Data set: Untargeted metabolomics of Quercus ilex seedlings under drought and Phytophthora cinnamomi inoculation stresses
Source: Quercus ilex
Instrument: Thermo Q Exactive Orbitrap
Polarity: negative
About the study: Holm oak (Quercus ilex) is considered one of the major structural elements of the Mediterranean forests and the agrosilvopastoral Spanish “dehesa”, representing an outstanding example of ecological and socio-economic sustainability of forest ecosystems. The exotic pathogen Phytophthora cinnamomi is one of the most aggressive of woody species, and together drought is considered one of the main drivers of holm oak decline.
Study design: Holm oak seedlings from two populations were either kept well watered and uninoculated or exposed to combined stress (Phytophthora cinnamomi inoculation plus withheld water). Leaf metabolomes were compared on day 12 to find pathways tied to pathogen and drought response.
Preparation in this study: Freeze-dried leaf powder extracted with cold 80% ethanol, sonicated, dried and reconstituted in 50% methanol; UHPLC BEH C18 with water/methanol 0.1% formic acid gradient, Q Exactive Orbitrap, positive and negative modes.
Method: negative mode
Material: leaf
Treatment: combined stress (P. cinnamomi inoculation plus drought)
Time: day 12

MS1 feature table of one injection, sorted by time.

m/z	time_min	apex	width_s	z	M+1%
112.4184	0.67	1.0e6	4	-	-
113.5574	0.67	1.0e6	5	-	-
78.9589	0.68	4.2e6	1	-	-
313.1138	0.68	2.2e6	6	-	-
248.9601	0.68	9.7e5	4	-	-
167.0209	0.68	8.5e5	4	-	-
353.0147	0.68	8.1e5	4	-	-
389.0360	0.69	1.3e6	5	1	25
325.1137	0.69	1.0e6	8	-	-
143.0348	0.70	3.2e6	11	-	-
283.1033	0.70	1.5e6	16	-	-
147.0298	0.70	7.7e6	10	-	-
239.0594	0.70	9.2e5	6	-	-
78.9590	0.71	4.8e6	3	-	-
278.1243	0.71	7.8e5	5	-	-
203.0196	0.72	6.4e6	4	1	8
100.9335	0.73	3.1e6	12	-	-
191.0126	0.73	1.6e6	4	-	-
200.0562	0.73	9.2e5	13	-	-
78.9590	0.73	5.0e6	3	-	-
197.0454	0.73	1.5e6	8	1	13
259.0222	0.73	1.1e6	9	-	-
184.9547	0.73	9.2e5	10	-	-
172.0615	0.74	4.1e6	9	-	-
191.0109	0.74	2.0e6	7	-	-
128.0306	0.74	8.8e5	4	-	-
361.0580	0.74	8.8e5	7	-	-
133.0505	0.75	4.1e6	4	-	-
289.9366	0.75	3.7e6	9	-	-
310.9783	0.75	2.9e6	7	1	9
405.0285	0.75	1.3e6	4	1	15
342.0438	0.75	1.3e6	7	-	-
425.0046	0.75	7.7e5	7	-	-
100.9335	0.75	3.5e6	2	-	-
290.9454	0.75	1.0e6	13	-	-
259.0070	0.75	9.9e5	5	-	-
191.0315	0.75	8.6e5	5	-	-
435.9578	0.75	7.9e5	4	-	-
341.9076	0.76	1.6e6	8	-	-
168.0665	0.76	1.5e6	5	-	-
